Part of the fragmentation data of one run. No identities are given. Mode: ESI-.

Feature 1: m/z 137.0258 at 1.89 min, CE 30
94.9788 100
76.9683 16
130.6472 8
93.2497 8
98.1951 7

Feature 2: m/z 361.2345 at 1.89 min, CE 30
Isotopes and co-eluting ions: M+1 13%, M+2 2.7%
279.2315 100
361.2341 13
198.0867 2

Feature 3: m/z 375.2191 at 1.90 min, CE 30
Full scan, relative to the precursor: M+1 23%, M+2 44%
279.2315 100
314.8719 2
274.8807 2

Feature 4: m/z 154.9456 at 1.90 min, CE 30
154.9457 100
72.9915 1

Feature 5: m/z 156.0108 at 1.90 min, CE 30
156.0107 100
92.0489 50
79.9793 2
78.9716 2
72.0095 1

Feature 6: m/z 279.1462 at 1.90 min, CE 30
279.2315 100
279.1566 1
279.2880 1

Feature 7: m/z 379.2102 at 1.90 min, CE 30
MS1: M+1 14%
279.2314 100
98.9702 67
281.2380 12
78.9644 5
280.2348 3
203.1047 2
279.2036 2
318.7117 1
355.8726 1

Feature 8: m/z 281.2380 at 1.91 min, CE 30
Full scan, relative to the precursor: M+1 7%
281.2383 100
70.3075 1

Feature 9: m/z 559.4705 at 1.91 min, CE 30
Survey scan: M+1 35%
279.2316 100

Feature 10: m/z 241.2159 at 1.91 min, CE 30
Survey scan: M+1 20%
241.2160 100
240.8685 2
241.1580 1
241.2915 1

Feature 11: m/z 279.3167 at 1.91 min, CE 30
279.3200 100
261.2209 92

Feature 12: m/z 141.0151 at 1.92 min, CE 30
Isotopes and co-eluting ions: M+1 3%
107.4565 100
106.9979 98
105.7889 95

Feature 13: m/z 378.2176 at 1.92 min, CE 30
280.2350 100
279.2314 36
304.2045 2
280.1986 1
280.2866 1
96.9745 1

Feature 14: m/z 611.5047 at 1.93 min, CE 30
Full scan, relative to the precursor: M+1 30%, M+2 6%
279.2315 100

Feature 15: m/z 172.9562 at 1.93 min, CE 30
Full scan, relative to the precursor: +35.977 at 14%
154.9456 100
172.9563 20
76.9681 2
154.9770 1

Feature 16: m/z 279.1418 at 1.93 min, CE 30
279.2314 100
279.1562 1

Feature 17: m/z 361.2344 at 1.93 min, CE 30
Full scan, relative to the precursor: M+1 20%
279.2315 100
361.2343 15

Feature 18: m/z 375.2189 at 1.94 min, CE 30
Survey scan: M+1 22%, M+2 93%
279.2315 100

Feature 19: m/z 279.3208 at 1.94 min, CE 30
279.2315 100
279.3042 1
279.1378 1

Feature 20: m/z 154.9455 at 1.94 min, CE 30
154.9457 100
104.5092 1

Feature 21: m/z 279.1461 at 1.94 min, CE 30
198.0385 100

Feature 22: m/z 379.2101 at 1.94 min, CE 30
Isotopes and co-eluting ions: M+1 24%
279.2315 100
98.9702 67
281.2378 11
280.2351 5
78.9641 4
96.9747 1
279.2832 1

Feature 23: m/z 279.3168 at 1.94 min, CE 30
279.2316 100
279.1585 1
279.3228 1

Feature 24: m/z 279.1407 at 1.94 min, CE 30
279.2315 100
279.3068 1
279.1757 1

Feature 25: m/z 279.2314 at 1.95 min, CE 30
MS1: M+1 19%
279.2314 100
196.7063 1

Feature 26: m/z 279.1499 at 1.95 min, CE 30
279.2315 100
279.1582 1
279.3252 1

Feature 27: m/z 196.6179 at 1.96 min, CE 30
154.9447 100
133.1985 93
167.4162 88
131.3588 81

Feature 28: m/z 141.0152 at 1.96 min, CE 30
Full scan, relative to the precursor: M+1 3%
141.0186 100
111.6158 52
130.9953 46
79.4659 45
117.1413 42

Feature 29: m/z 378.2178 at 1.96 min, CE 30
280.2348 100
279.2310 30
79.4009 3
121.2933 3
121.7307 3
101.0387 2

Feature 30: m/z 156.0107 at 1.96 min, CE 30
156.0108 100
92.0489 49
78.9715 4
79.9793 4

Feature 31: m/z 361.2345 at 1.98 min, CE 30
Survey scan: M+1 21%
279.2316 100
361.2349 16

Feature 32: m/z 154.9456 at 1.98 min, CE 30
154.9456 100
72.9912 1

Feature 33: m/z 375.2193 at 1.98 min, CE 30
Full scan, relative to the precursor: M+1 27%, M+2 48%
279.2316 100
274.8798 13
314.8729 9
292.8904 3
111.9113 2
191.1914 2

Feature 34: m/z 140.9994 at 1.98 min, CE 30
98.9537 100
94.0448 96

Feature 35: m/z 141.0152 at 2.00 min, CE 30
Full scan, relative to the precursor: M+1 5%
134.2934 100
86.2505 98
132.1268 89
120.5732 88
76.5996 86

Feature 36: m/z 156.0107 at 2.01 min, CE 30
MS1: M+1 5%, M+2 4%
156.0107 100
92.0489 49
79.9795 4
78.9717 1

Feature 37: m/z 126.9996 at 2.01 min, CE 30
78.5904 100

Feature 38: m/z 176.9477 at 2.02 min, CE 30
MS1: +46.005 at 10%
156.9413 100
94.9790 17
176.9481 16
158.9366 9
76.9686 2
174.9537 2

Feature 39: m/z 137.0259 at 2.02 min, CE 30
94.9789 100
76.9684 14
88.6497 9
132.1488 9
130.2191 8
99.6698 7
102.6029 7

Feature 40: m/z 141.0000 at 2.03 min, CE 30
111.2003 100
136.0363 90
73.3101 87
88.5174 78
82.8365 78

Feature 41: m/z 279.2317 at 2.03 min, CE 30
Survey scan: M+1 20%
279.2315 100
261.2207 1

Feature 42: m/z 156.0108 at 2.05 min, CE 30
156.0107 100
92.0489 47
79.9796 1
78.9718 1

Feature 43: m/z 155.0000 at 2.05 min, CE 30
72.9913 100

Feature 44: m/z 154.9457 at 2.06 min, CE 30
154.9456 100
72.9914 1

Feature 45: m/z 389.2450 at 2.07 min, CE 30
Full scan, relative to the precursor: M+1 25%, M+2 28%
167.0685 100
139.6915 69
82.9239 67

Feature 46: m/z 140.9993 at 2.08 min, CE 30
88.7540 100
124.0496 95
101.1556 81

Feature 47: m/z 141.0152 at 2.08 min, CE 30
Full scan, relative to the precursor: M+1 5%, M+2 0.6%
141.0193 100
139.9186 62

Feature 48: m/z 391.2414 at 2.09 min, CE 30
331.2659 100
147.0893 20
256.7991 19
82.9575 19
72.9790 17

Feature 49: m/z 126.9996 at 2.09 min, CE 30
90.8325 100

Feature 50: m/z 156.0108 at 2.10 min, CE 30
156.0108 100
92.0488 47
78.9718 4
79.9794 2
89.9367 1
114.9627 1
112.1385 1

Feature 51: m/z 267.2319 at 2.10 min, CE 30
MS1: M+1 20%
267.2317 100
267.3011 1

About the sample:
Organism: Homo sapiens
Instrument: Thermo Q Exactive Plus Orbitrap
Run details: method: CSH, negative mode; material: jejunum lumen supernatant; time: time point 11; factor: Time point 11
Data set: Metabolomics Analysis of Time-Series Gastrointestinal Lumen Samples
